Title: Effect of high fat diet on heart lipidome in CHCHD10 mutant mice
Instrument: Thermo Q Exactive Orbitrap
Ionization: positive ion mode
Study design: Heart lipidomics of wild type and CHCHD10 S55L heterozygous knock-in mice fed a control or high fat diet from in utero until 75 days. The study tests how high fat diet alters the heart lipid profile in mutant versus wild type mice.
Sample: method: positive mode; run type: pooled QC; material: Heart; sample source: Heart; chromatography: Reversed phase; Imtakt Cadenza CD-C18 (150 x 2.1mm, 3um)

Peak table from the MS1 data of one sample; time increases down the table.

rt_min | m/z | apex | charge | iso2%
6.79 | 380.3363 | 4.0e5 | 1 | -
6.82 | 324.2891 | 2.0e6 | 1 | -
6.82 | 581.3587 | 1.1e6 | 1 | -
6.82 | 738.5346 | 4.7e5 | 1 | -
6.84 | 559.3767 | 5.8e5 | 1 | -
6.84 | 574.3860 | 5.8e5 | - | -
6.89 | 536.3703 | 2.0e6 | 1 | 6
6.91 | 460.2790 | 6.7e6 | 1 | 3
6.91 | 650.4381 | 2.6e6 | 1 | 9
6.91 | 875.5871 | 2.0e6 | 1 | 13
6.91 | 482.2611 | 1.8e6 | 1 | -
6.91 | 513.3181 | 1.7e6 | 1 | -
6.91 | 495.3076 | 1.5e6 | 1 | -
6.91 | 535.2995 | 1.4e6 | 1 | -
6.91 | 341.3044 | 1.4e6 | 1 | -
6.91 | 476.2535 | 1.3e6 | 1 | -
6.91 | 897.5689 | 9.8e5 | 1 | 17
6.91 | 530.3577 | 8.7e5 | 1 | -
6.91 | 430.3896 | 6.8e5 | 1 | -
6.91 | 477.2966 | 6.6e5 | 1 | -
6.91 | 570.4561 | 6.4e5 | 1 | -
6.91 | 919.5509 | 4.7e5 | 1 | -
6.91 | 498.2351 | 4.1e5 | - | -
6.91 | 972.5901 | 4.0e5 | 1 | -
6.91 | 950.6085 | 3.8e5 | 1 | -
6.91 | 546.3312 | 3.8e5 | - | -
6.94 | 694.5095 | 6.0e5 | 1 | -
6.94 | 912.1639 | 4.0e5 | 1 | -
6.96 | 336.3101 | 4.1e5 | 1 | -
6.96 | 369.3832 | 3.9e5 | 1 | -
6.98 | 370.3674 | 1.7e6 | 1 | -
7.01 | 649.3634 | 1.6e6 | 1 | 8
7.01 | 478.3884 | 1.6e6 | 1 | 6
7.01 | 535.3171 | 1.2e6 | 1 | -
7.01 | 551.2912 | 4.2e5 | 1 | -
7.03 | 440.3726 | 9.6e5 | 1 | -
7.03 | 513.3352 | 9.0e5 | 1 | -
7.03 | 526.4304 | 7.9e5 | 1 | -
7.03 | 383.2720 | 7.0e5 | 1 | -
7.03 | 650.4816 | 5.8e5 | 1 | -
7.03 | 671.3451 | 5.1e5 | 1 | -
7.03 | 494.3601 | 4.4e5 | 1 | -
7.06 | 468.3075 | 1.8e6 | 1 | -
7.06 | 502.2685 | 6.0e5 | 1 | -
7.06 | 927.6186 | 5.1e5 | 1 | -
7.06 | 490.2893 | 4.1e5 | 1 | -
7.08 | 486.2947 | 4.4e6 | 1 | 5
7.08 | 508.2768 | 1.3e6 | 1 | -
7.11 | 466.3882 | 5.0e5 | 1 | -
7.15 | 420.3313 | 6.4e5 | 1 | -
7.15 | 606.4566 | 4.3e5 | 1 | -
7.17 | 546.3524 | 3.9e6 | 1 | 3
7.17 | 562.3258 | 1.1e6 | 1 | 9
7.17 | 638.4018 | 7.6e5 | 1 | 10
7.19 | 284.3307 | 7.7e6 | 1 | 2
7.21 | 561.3330 | 4.0e5 | - | -
7.22 | 511.3175 | 1.5e6 | 1 | -
7.22 | 489.3352 | 7.4e5 | 1 | -
7.22 | 359.2722 | 5.9e5 | 1 | -
7.22 | 527.2912 | 4.3e5 | 1 | 11
7.26 | 550.3863 | 3.7e6 | 1 | 6
7.26 | 270.3152 | 1.0e6 | 1 | -
7.28 | 494.3603 | 7.1e5 | 1 | -
7.31 | 916.6558 | 6.9e5 | 1 | 16
7.31 | 438.3782 | 5.4e5 | 1 | -
7.32 | 565.3666 | 5.0e5 | 1 | -
7.33 | 587.3483 | 6.2e5 | 1 | 7
7.33 | 377.2657 | 5.2e5 | 1 | -
7.35 | 326.3776 | 6.8e5 | 1 | -
7.37 | 498.4144 | 5.9e6 | 1 | -
7.39 | 537.3327 | 4.6e5 | - | -
7.41 | 872.6284 | 2.5e6 | 1 | -
7.41 | 622.4076 | 1.9e6 | - | -
7.41 | 614.3398 | 1.7e6 | 1 | -
7.41 | 554.1754 | 1.5e6 | 1 | -
7.41 | 608.3917 | 1.5e6 | - | -
7.41 | 371.1002 | 9.3e5 | - | -
7.41 | 687.2773 | 5.4e5 | - | -
7.41 | 355.0689 | 5.0e5 | - | -
7.41 | 802.5871 | 4.8e5 | - | -
7.41 | 644.3255 | 4.1e5 | - | -
7.43 | 808.5339 | 3.6e6 | - | -
7.43 | 442.3883 | 8.5e5 | - | -
7.43 | 1154.6898 | 8.3e5 | 1 | -
7.46 | 543.3415 | 2.7e6 | 2 | -
7.46 | 1066.7057 | 2.1e6 | 1 | -
7.46 | 1058.7191 | 2.0e6 | 2 | -
7.46 | 805.0250 | 1.9e6 | 2 | -
7.46 | 1076.1942 | 1.1e6 | - | -
7.46 | 549.3593 | 7.6e5 | - | -
7.46 | 1168.6891 | 6.6e5 | - | -
7.48 | 1085.6877 | 6.8e6 | 1 | 31
7.48 | 506.3589 | 6.0e6 | 1 | -
7.48 | 1070.2154 | 5.9e6 | 1 | -
7.48 | 482.3237 | 3.9e6 | 1 | -
7.48 | 1112.7054 | 1.4e6 | - | -
7.48 | 1005.6851 | 1.3e6 | 1 | -
7.48 | 1074.1887 | 1.3e6 | 2 | -
7.48 | 1077.6985 | 1.1e6 | - | -
7.48 | 524.0528 | 9.6e5 | - | -
